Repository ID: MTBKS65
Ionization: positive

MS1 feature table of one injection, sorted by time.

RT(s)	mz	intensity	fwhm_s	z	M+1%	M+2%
1595	294.263	7.5e3	14	-	-	-
1597	199.029	1.5e4	22	-	-	-
1597	380.041	1.3e4	55	-	-	-
1597	810.954	8.7e3	61	-	-	-
1601	470.356	2.9e4	176	-	-	-
1601	1119.766	1.1e4	25	-	-	-
1601	142.097	1.0e4	7	-	-	-
1601	223.611	9.5e3	31	-	-	-
1601	189.019	6.0e3	21	-	-	-
1604	172.133	7.9e3	16	-	-	-
1604	266.235	6.1e3	29	-	-	-
1608	381.035	2.6e4	17	-	-	-
1608	382.029	2.3e4	35	-	-	-
1608	610.294	1.4e4	11	-	-	-
1608	241.074	9.1e3	54	-	-	-
1608	609.234	8.2e3	127	-	-	-
1608	811.438	6.5e3	31	-	-	-
1610	1132.733	1.3e4	22	-	-	-
1612	195.087	1.2e4	25	-	-	-
1612	304.646	7.9e3	20	-	-	-
1612	304.645	7.8e3	25	-	-	-
1616	612.289	1.0e4	11	-	-	-
1620	381.035	2.7e4	11	-	-	-
1620	189.015	1.6e4	63	-	-	-
1620	405.447	1.3e4	181	-	-	-
1620	469.339	9.5e3	95	-	-	-
1622	117.590	9.3e3	18	-	-	-
1624	224.185	2.4e4	16	-	-	-
1624	304.634	2.1e4	125	-	-	-
1624	308.000	1.7e4	29	-	-	-
1624	559.362	8.9e3	54	-	-	-
1626	249.206	1.9e4	37	-	-	-
1626	405.209	1.1e4	89	-	-	-
1626	189.018	9.2e3	18	-	-	-
1626	811.439	9.2e3	16	-	-	-
1628	188.020	1.5e4	25	-	-	-
1630	391.284	1.3e4	41	-	-	-
1633	540.926	6.2e3	37	-	-	-
1635	188.019	2.0e4	110	-	-	-
1635	382.029	1.7e4	11	-	-	-
1635	726.326	1.2e4	10	-	-	-
1638	224.185	2.2e4	8	-	-	-
1638	811.376	2.1e4	831	-	-	-
1638	143.118	9.3e3	55	-	-	-
1640	249.206	2.1e4	27	-	-	-
1640	812.419	1.7e4	29	-	-	-
1640	308.000	1.6e4	10	-	-	-
1640	189.017	1.2e4	18	-	-	-
1640	304.644	7.4e3	18	-	-	-
1644	199.029	1.2e4	29	-	-	-
1644	304.646	1.1e4	43	-	-	-
1644	611.261	6.3e3	10	-	-	-
1651	382.029	1.7e4	10	-	-	-
1651	195.087	1.6e4	38	-	-	-
1651	609.234	1.1e4	61	-	-	-
1651	223.607	8.6e3	18	-	-	-
1651	1120.654	6.2e3	14	-	-	-
1653	199.029	1.3e4	14	-	-	-
1653	811.903	1.2e4	28	-	-	-
1653	1118.763	8.3e3	20	-	-	-
1655	381.035	2.7e4	37	-	-	-
1655	224.185	2.1e4	25	-	-	-
1655	308.000	1.7e4	34	-	-	-
1655	207.159	7.9e3	8	-	-	-
1655	540.593	6.7e3	25	-	-	-
1656	1103.621	9.7e3	14	-	-	-
1658	382.028	2.2e4	12	-	-	-
1661	810.452	1.1e4	20	-	-	-
1663	198.185	1.4e4	68	-	-	-
1663	540.939	1.1e4	27	3	92	-
1663	834.908	1.1e4	14	-	-	-
1663	239.212	9.6e3	34	-	-	-
1665	117.590	9.6e3	27	-	-	-
1669	223.609	1.2e4	67	-	-	-
1669	199.029	1.2e4	9	-	-	-
1669	377.045	1.0e4	29	-	-	-
1669	611.264	5.9e3	34	-	-	-
1671	381.035	2.6e4	11	-	-	-
1671	540.604	1.5e4	63	-	-	-
1671	1104.705	1.3e4	39	-	-	-
1673	223.612	8.5e3	27	-	-	-
1673	391.284	8.4e3	9	-	-	-
1676	612.288	8.1e3	20	-	-	-
1677	199.029	1.1e4	57	-	-	-
1677	142.097	9.6e3	16	-	-	-
1677	726.326	7.0e3	14	-	-	-
1679	540.928	8.5e3	36	-	-	-
1681	379.044	9.4e3	25	-	-	-
1681	143.118	9.3e3	52	-	-	-
1683	195.087	1.1e4	55	-	-	-
1683	207.159	6.0e3	14	-	-	-
1685	304.645	7.6e3	39	-	-	-
1690	380.022	2.2e4	613	1	32	-
1690	1495.719	1.8e4	66	-	-	-
1690	241.074	1.3e4	18	-	-	-
1690	811.878	1.0e4	154	-	-	-
1690	239.212	7.8e3	43	-	-	-
1692	381.035	3.1e4	22	-	-	-
1694	1124.604	9.2e3	59	-	-	-
1696	1118.763	9.4e3	57	-	-	-
